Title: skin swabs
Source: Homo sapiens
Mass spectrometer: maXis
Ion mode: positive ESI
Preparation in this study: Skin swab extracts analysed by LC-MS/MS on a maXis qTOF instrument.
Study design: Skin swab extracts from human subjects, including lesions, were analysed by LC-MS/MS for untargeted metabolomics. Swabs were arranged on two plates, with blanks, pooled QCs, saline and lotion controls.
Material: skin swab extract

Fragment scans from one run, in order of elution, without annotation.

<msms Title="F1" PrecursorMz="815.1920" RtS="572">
<ms2>
<pt mz="175.9987" intensity="6"/>
<pt mz="207.0318" intensity="11"/>
<pt mz="221.0856" intensity="12"/>
<pt mz="225.0461" intensity="8"/>
<pt mz="281.0431" intensity="18"/>
<pt mz="285.0102" intensity="7"/>
<pt mz="292.1629" intensity="8"/>
<pt mz="299.0622" intensity="43"/>
<pt mz="326.9644" intensity="10"/>
<pt mz="327.9592" intensity="5"/>
<pt mz="331.6811" intensity="7"/>
<pt mz="355.0706" intensity="100"/>
<pt mz="356.0684" intensity="34"/>
<pt mz="357.0611" intensity="7"/>
<pt mz="359.0215" intensity="7"/>
<pt mz="369.1130" intensity="7"/>
<pt mz="400.9797" intensity="6"/>
<pt mz="429.0919" intensity="6"/>
<pt mz="503.1082" intensity="7"/>
<pt mz="504.1159" intensity="11"/>
<pt mz="577.1215" intensity="11"/>
<pt mz="578.1276" intensity="6"/>
</ms2>
</msms>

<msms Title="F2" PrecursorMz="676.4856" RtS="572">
<ms2>
<pt mz="101.0755" intensity="21"/>
<pt mz="117.0894" intensity="100"/>
<pt mz="173.1521" intensity="58"/>
<pt mz="174.1588" intensity="20"/>
<pt mz="175.1333" intensity="67"/>
<pt mz="186.1220" intensity="21"/>
<pt mz="198.0686" intensity="25"/>
<pt mz="209.0107" intensity="24"/>
<pt mz="231.0934" intensity="23"/>
<pt mz="231.1582" intensity="25"/>
<pt mz="233.1756" intensity="22"/>
<pt mz="263.2267" intensity="21"/>
<pt mz="264.2753" intensity="23"/>
<pt mz="283.0774" intensity="20"/>
<pt mz="290.2922" intensity="21"/>
<pt mz="291.2150" intensity="23"/>
<pt mz="292.2181" intensity="20"/>
<pt mz="349.2567" intensity="28"/>
<pt mz="369.1430" intensity="26"/>
<pt mz="407.2892" intensity="22"/>
<pt mz="465.3329" intensity="21"/>
<pt mz="673.5474" intensity="21"/>
</ms2>
</msms>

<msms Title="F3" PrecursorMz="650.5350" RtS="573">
<ms2>
<pt mz="137.1378" intensity="10"/>
<pt mz="158.1190" intensity="10"/>
<pt mz="159.1380" intensity="7"/>
<pt mz="175.1059" intensity="12"/>
<pt mz="190.8655" intensity="7"/>
<pt mz="199.1706" intensity="18"/>
<pt mz="215.1038" intensity="8"/>
<pt mz="227.1998" intensity="100"/>
<pt mz="228.2035" intensity="43"/>
<pt mz="295.9653" intensity="8"/>
<pt mz="313.2387" intensity="7"/>
<pt mz="367.9919" intensity="12"/>
<pt mz="444.2400" intensity="6"/>
<pt mz="460.3109" intensity="6"/>
<pt mz="488.9637" intensity="6"/>
<pt mz="554.9388" intensity="6"/>
<pt mz="565.9325" intensity="8"/>
<pt mz="569.8931" intensity="7"/>
<pt mz="587.5524" intensity="6"/>
<pt mz="625.9791" intensity="12"/>
<pt mz="629.9945" intensity="6"/>
<pt mz="647.4825" intensity="11"/>
</ms2>
</msms>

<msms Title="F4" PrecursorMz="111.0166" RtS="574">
<ms2>
<pt mz="83.9984" intensity="100"/>
<pt mz="97.0091" intensity="79"/>
<pt mz="100.0104" intensity="51"/>
</ms2>
</msms>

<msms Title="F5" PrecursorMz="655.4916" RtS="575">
<ms2>
<pt mz="158.9839" intensity="56"/>
<pt mz="197.1109" intensity="43"/>
<pt mz="229.2056" intensity="22"/>
<pt mz="283.2870" intensity="44"/>
<pt mz="309.2804" intensity="100"/>
<pt mz="313.0427" intensity="64"/>
<pt mz="324.2890" intensity="53"/>
<pt mz="355.0685" intensity="37"/>
<pt mz="356.2281" intensity="23"/>
<pt mz="393.2795" intensity="48"/>
<pt mz="486.0350" intensity="33"/>
<pt mz="503.0092" intensity="75"/>
<pt mz="535.4623" intensity="51"/>
<pt mz="540.2656" intensity="50"/>
<pt mz="607.6035" intensity="64"/>
<pt mz="636.6203" intensity="55"/>
<pt mz="637.3876" intensity="19"/>
<pt mz="652.5528" intensity="89"/>
<pt mz="653.4253" intensity="17"/>
<pt mz="653.4771" intensity="76"/>
<pt mz="653.6261" intensity="29"/>
<pt mz="653.7839" intensity="76"/>
</ms2>
</msms>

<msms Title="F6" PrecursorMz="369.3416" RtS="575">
<ms2>
<pt mz="97.1041" intensity="82"/>
<pt mz="145.0994" intensity="52"/>
<pt mz="149.1330" intensity="75"/>
<pt mz="154.1061" intensity="84"/>
<pt mz="191.9036" intensity="77"/>
<pt mz="204.1809" intensity="100"/>
<pt mz="208.1779" intensity="55"/>
<pt mz="228.1279" intensity="89"/>
<pt mz="239.0005" intensity="49"/>
<pt mz="305.1313" intensity="47"/>
<pt mz="322.0227" intensity="90"/>
<pt mz="325.1105" intensity="73"/>
<pt mz="348.0958" intensity="52"/>
<pt mz="353.2990" intensity="72"/>
<pt mz="367.1609" intensity="48"/>
<pt mz="367.3369" intensity="71"/>
</ms2>
</msms>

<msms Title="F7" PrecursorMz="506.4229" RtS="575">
<ms2>
<pt mz="82.9897" intensity="46"/>
<pt mz="85.0986" intensity="58"/>
<pt mz="101.0615" intensity="50"/>
<pt mz="113.1352" intensity="100"/>
<pt mz="115.9639" intensity="49"/>
<pt mz="183.2181" intensity="69"/>
<pt mz="204.0885" intensity="38"/>
<pt mz="225.1255" intensity="51"/>
<pt mz="228.1269" intensity="42"/>
<pt mz="250.1909" intensity="36"/>
<pt mz="258.9174" intensity="30"/>
<pt mz="299.1160" intensity="56"/>
<pt mz="337.1264" intensity="42"/>
<pt mz="340.2350" intensity="42"/>
<pt mz="383.2220" intensity="38"/>
<pt mz="414.7754" intensity="35"/>
<pt mz="442.1547" intensity="47"/>
<pt mz="447.3571" intensity="36"/>
<pt mz="447.3923" intensity="50"/>
<pt mz="447.4444" intensity="50"/>
<pt mz="467.7905" intensity="43"/>
<pt mz="483.1828" intensity="34"/>
</ms2>
</msms>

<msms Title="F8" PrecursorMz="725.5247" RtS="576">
<ms2>
<pt mz="117.0932" intensity="43"/>
<pt mz="173.1492" intensity="100"/>
<pt mz="213.1071" intensity="39"/>
<pt mz="227.1995" intensity="90"/>
<pt mz="229.1245" intensity="43"/>
<pt mz="233.1719" intensity="43"/>
<pt mz="296.2925" intensity="43"/>
<pt mz="301.7097" intensity="44"/>
<pt mz="311.2180" intensity="43"/>
<pt mz="347.2774" intensity="64"/>
<pt mz="418.0061" intensity="42"/>
<pt mz="430.2681" intensity="36"/>
<pt mz="444.3513" intensity="50"/>
<pt mz="454.3676" intensity="38"/>
<pt mz="468.3784" intensity="34"/>
<pt mz="540.9634" intensity="44"/>
<pt mz="559.4286" intensity="38"/>
<pt mz="650.9756" intensity="40"/>
<pt mz="664.4347" intensity="35"/>
<pt mz="704.6946" intensity="81"/>
<pt mz="706.1434" intensity="41"/>
<pt mz="722.6086" intensity="42"/>
</ms2>
</msms>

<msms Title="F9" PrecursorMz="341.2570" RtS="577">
<ms2>
<pt mz="98.0622" intensity="56"/>
<pt mz="103.0632" intensity="49"/>
<pt mz="123.0457" intensity="88"/>
<pt mz="133.9342" intensity="100"/>
<pt mz="166.1303" intensity="100"/>
<pt mz="169.0472" intensity="84"/>
<pt mz="187.9878" intensity="35"/>
<pt mz="226.2292" intensity="71"/>
<pt mz="242.0317" intensity="64"/>
<pt mz="262.0660" intensity="75"/>
<pt mz="282.2011" intensity="83"/>
<pt mz="297.8847" intensity="76"/>
<pt mz="302.0259" intensity="62"/>
<pt mz="321.1979" intensity="94"/>
<pt mz="322.3115" intensity="48"/>
<pt mz="339.1590" intensity="67"/>
<pt mz="339.3519" intensity="61"/>
</ms2>
</msms>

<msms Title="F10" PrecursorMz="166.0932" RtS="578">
<ms2>
<pt mz="107.0591" intensity="22"/>
<pt mz="122.0695" intensity="90"/>
<pt mz="122.0984" intensity="95"/>
<pt mz="131.0857" intensity="100"/>
<pt mz="137.1083" intensity="97"/>
</ms2>
</msms>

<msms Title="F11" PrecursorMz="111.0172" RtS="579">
<ms2>
<pt mz="82.9370" intensity="19"/>
<pt mz="91.0043" intensity="30"/>
<pt mz="97.0097" intensity="20"/>
<pt mz="111.0208" intensity="100"/>
</ms2>
</msms>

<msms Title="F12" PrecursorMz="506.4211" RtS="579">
<ms2>
<pt mz="82.9885" intensity="35"/>
<pt mz="85.1029" intensity="25"/>
<pt mz="99.0829" intensity="19"/>
<pt mz="111.1248" intensity="15"/>
<pt mz="133.0928" intensity="29"/>
<pt mz="228.1153" intensity="19"/>
<pt mz="254.2457" intensity="100"/>
<pt mz="256.2949" intensity="19"/>
<pt mz="261.0447" intensity="16"/>
<pt mz="265.1840" intensity="15"/>
<pt mz="281.2926" intensity="15"/>
<pt mz="282.2760" intensity="50"/>
<pt mz="310.0395" intensity="23"/>
<pt mz="314.7786" intensity="16"/>
<pt mz="327.1973" intensity="25"/>
<pt mz="377.2321" intensity="16"/>
<pt mz="380.9852" intensity="20"/>
<pt mz="410.8717" intensity="19"/>
<pt mz="443.2967" intensity="19"/>
<pt mz="464.2412" intensity="15"/>
<pt mz="483.8230" intensity="16"/>
<pt mz="485.8284" intensity="17"/>
</ms2>
</msms>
